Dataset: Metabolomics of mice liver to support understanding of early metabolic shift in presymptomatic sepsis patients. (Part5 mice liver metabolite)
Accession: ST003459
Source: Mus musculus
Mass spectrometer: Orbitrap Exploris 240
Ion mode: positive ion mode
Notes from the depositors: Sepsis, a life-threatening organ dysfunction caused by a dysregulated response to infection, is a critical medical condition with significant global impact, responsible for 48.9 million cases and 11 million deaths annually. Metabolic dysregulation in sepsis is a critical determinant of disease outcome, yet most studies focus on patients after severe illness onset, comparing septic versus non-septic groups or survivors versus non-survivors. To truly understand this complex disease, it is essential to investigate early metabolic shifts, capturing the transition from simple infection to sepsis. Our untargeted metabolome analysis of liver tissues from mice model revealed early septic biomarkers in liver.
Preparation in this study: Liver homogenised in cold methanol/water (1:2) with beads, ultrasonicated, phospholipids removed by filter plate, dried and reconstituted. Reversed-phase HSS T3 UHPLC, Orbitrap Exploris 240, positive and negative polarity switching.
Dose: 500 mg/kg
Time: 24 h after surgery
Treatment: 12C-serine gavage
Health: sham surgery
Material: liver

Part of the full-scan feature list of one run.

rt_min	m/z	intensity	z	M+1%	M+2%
9.38	87.084	2.4e5	-	-	-
9.41	271.227	2.0e5	-	-	-
9.43	422.311	1.9e6	1	25	-
9.43	548.346	1.7e6	1	27	-
9.43	397.271	1.1e6	1	22	-
9.43	405.285	8.5e5	1	20	16
9.43	271.190	4.1e5	-	-	-
9.43	473.345	3.1e5	-	-	-
9.44	739.606	2.5e5	-	-	-
9.44	288.217	2.0e5	-	-	-
9.44	293.173	2.0e5	-	-	-
9.44	413.251	1.9e5	-	-	-
9.44	741.459	1.9e5	-	-	-
9.45	390.358	3.2e5	-	-	-
9.45	344.226	3.1e5	-	-	-
9.45	719.445	2.9e5	2	81	-
9.45	267.268	2.4e5	-	-	-
9.45	364.227	2.0e5	-	-	-
9.46	371.327	1.3e6	1	18	-
9.46	518.324	9.1e5	1	29	-
9.46	697.432	3.8e5	2	91	-
9.46	393.309	2.0e5	-	-	-
9.46	402.339	2.0e5	-	-	-
9.47	675.419	5.7e5	2	77	-
9.47	383.304	3.4e5	-	-	-
9.48	653.406	9.1e5	2	71	-
9.49	592.373	1.4e6	1	26	-
9.50	631.393	1.2e6	2	64	-
9.50	615.455	2.6e5	-	-	-
9.51	609.380	1.6e6	2	70	-
9.52	587.366	1.8e6	2	64	-
9.52	258.243	9.3e5	1	21	-
9.52	280.225	2.3e5	-	-	-
9.54	556.442	1.6e6	1	31	-
9.54	616.462	2.6e5	-	-	-
9.55	565.353	2.0e6	2	68	-
9.55	636.399	1.0e6	1	38	-
9.55	425.215	8.6e5	1	23	-
9.55	572.437	3.0e5	-	-	-
9.56	403.233	2.1e6	1	23	-
9.56	107.070	1.1e6	-	-	-
9.56	329.159	8.0e5	-	-	-
9.56	269.209	2.8e5	-	-	-
9.56	264.253	2.3e5	-	-	-
9.56	361.222	2.1e5	-	-	-
9.57	484.384	3.3e5	-	-	-
9.57	528.411	2.5e5	-	-	-
9.58	494.324	1.7e6	1	25	-
9.58	291.253	1.2e6	1	17	-
9.58	680.425	9.1e5	1	31	-
9.58	600.468	7.0e5	1	36	-
9.58	335.279	4.4e5	-	-	-
9.58	440.358	4.2e5	-	-	-
9.59	499.314	2.0e6	2	60	-
9.59	284.331	6.0e5	1	25	-
9.59	396.332	4.8e5	-	-	-
9.59	308.280	4.6e5	-	-	-
9.59	352.306	4.0e5	-	-	-
9.59	433.274	3.7e5	-	-	-
9.60	477.301	1.8e6	2	53	-
9.61	330.337	6.0e5	1	22	-
9.61	936.568	5.3e5	1	48	-
9.61	724.451	4.2e5	1	41	-
9.61	644.494	2.3e5	-	-	-
9.61	579.426	2.2e5	-	-	-
9.61	253.216	2.1e5	-	-	-
9.62	325.199	1.9e6	1	18	-
9.62	285.206	1.5e6	1	17	-
9.62	455.288	1.1e6	2	45	-
9.62	892.542	7.9e5	1	56	18
9.62	341.172	2.2e5	-	-	-
9.63	433.776	2.2e5	-	-	-
9.63	241.216	2.0e5	-	-	-
9.65	848.516	1.1e6	1	53	17
9.65	452.280	2.1e5	-	-	-
9.66	387.274	2.3e5	-	-	-
9.67	760.463	1.5e6	1	45	14
9.67	804.489	1.3e6	1	50	15
9.67	422.311	1.2e6	1	23	-
9.67	405.285	7.9e5	1	25	-
9.67	375.290	4.9e5	2	39	-
9.68	217.143	1.7e6	1	13	-
9.68	203.128	1.6e6	-	-	-
9.68	185.117	9.4e5	-	-	-
9.68	231.159	8.4e5	-	-	-
9.68	318.264	5.7e5	1	22	-
9.68	397.304	3.9e5	2	49	-
9.68	139.112	2.0e5	-	-	-
9.68	199.133	1.9e5	-	-	-
9.69	309.204	2.2e6	1	16	-
9.69	716.437	1.3e6	1	43	11
9.69	496.306	2.7e5	1	44	-
9.69	325.178	2.4e5	-	-	-
9.69	227.164	2.2e5	-	-	-
9.71	672.411	1.0e6	1	45	10
9.72	628.385	8.2e5	1	42	-
9.73	593.442	3.0e5	2	68	-
9.74	584.358	6.0e5	1	35	-
9.74	372.347	4.3e5	-	-	-
9.74	177.112	1.9e5	-	-	-
9.75	444.362	4.4e5	-	-	-
9.75	540.332	4.4e5	1	29	-
9.75	394.329	2.4e5	-	-	-
9.78	343.296	2.0e5	-	-	-
9.80	485.811	1.9e6	-	-	-
9.80	503.822	9.5e5	-	-	-
9.81	406.121	2.0e5	-	-	-
9.82	227.201	2.7e5	-	-	-
9.86	214.217	2.4e5	-	-	-
9.86	383.141	2.2e5	-	-	-
9.90	494.324	3.2e5	1	29	-
9.91	343.332	7.1e5	1	20	-
9.94	571.429	2.5e5	2	58	-
9.95	285.242	3.2e5	-	-	-
9.96	329.211	2.3e5	-	-	-
9.97	590.322	4.5e5	1	34	-
9.98	87.077	2.6e5	-	-	-
9.99	463.131	1.4e6	1	42	23
9.99	371.101	4.2e5	1	28	-
9.99	480.157	3.7e5	1	43	-
9.99	445.120	3.7e5	1	36	-
9.99	297.082	3.5e5	-	-	-
9.99	223.064	2.3e5	-	-	-
10.03	566.322	9.2e5	1	32	-
10.04	402.358	2.0e6	1	25	-
10.04	542.322	2.0e6	1	28	-
10.04	687.244	2.6e5	-	-	-
10.05	367.251	1.9e5	-	-	-
10.06	272.258	1.2e6	1	21	-
10.06	353.230	3.7e5	-	-	-
10.06	294.240	3.1e5	-	-	-
10.06	502.293	2.0e5	-	-	-
10.13	549.416	2.0e5	2	71	-
10.15	360.363	2.0e5	-	-	-
10.16	228.232	1.0e6	1	16	-
10.20	313.274	5.1e5	1	16	-
10.21	299.258	7.3e5	-	-	-
10.26	261.242	5.7e5	-	-	-
10.26	87.082	5.6e5	-	-	-
10.28	568.340	8.1e5	1	35	-
10.28	385.154	4.0e5	1	24	-
10.28	326.269	2.3e5	-	-	-
10.29	363.172	8.3e5	1	17	-
10.35	544.340	9.7e5	1	28	-
10.37	370.295	3.1e5	-	-	-
10.40	520.340	1.6e6	1	26	-
10.41	570.356	3.3e5	1	42	-
10.42	299.258	3.4e5	-	-	-
10.45	283.263	3.9e5	-	-	-
10.46	364.342	5.2e5	1	21	-
10.46	471.236	4.2e5	-	-	-
10.46	449.254	2.9e5	-	-	-
10.46	444.299	2.8e5	1	21	-
10.47	485.811	5.9e5	-	-	-
10.47	371.101	4.3e5	1	37	-
10.47	294.920	3.3e5	-	-	-
10.47	503.822	2.5e5	-	-	-
10.51	228.232	4.7e5	-	-	-
10.52	732.547	2.2e5	1	41	-
10.57	644.494	4.2e5	-	-	-
10.58	600.468	5.2e5	1	36	-
10.59	488.325	7.5e5	1	21	-
10.59	408.368	5.5e5	1	26	-
10.59	515.263	3.1e5	-	-	-
10.59	493.281	2.6e5	-	-	-
10.61	379.238	5.0e5	1	30	-
10.61	250.086	3.0e5	-	-	-
10.61	496.340	1.9e5	-	-	-
10.63	513.418	1.9e5	-	-	-
10.64	172.133	8.6e5	-	-	-
10.64	188.128	2.5e5	-	-	-
10.65	325.235	1.8e6	1	20	-
10.65	303.253	8.1e5	-	-	-
10.65	285.242	7.4e5	1	14	-
10.65	194.115	6.8e5	-	-	-
10.65	173.117	2.5e5	-	-	-
10.71	452.395	6.6e5	1	31	-
10.72	532.351	6.7e5	1	27	-
10.73	705.437	2.8e5	2	86	-
10.74	688.521	3.3e5	1	34	-
10.75	368.425	3.2e5	-	-	-
10.78	683.424	3.0e5	2	98	-
10.79	600.468	5.1e5	-	-	-
10.80	661.411	4.8e5	2	84	-
10.81	556.442	6.2e5	1	29	-
10.82	639.398	6.0e5	2	76	-
10.83	496.421	7.3e5	1	30	-
10.83	512.416	5.8e5	-	-	-
10.83	576.378	2.8e5	-	-	-
10.86	617.385	7.9e5	2	78	-
10.86	468.389	5.6e5	-	-	-
10.87	424.363	3.3e5	-	-	-
10.87	336.326	3.0e5	-	-	-
10.88	595.372	8.3e5	2	74	-
10.88	485.356	1.9e5	-	-	-
10.92	573.358	8.3e5	2	70	-
10.92	441.330	2.0e5	2	39	-
10.94	540.447	3.8e5	1	28	-
10.94	620.404	2.1e5	-	-	-
10.96	551.345	8.4e5	2	69	-
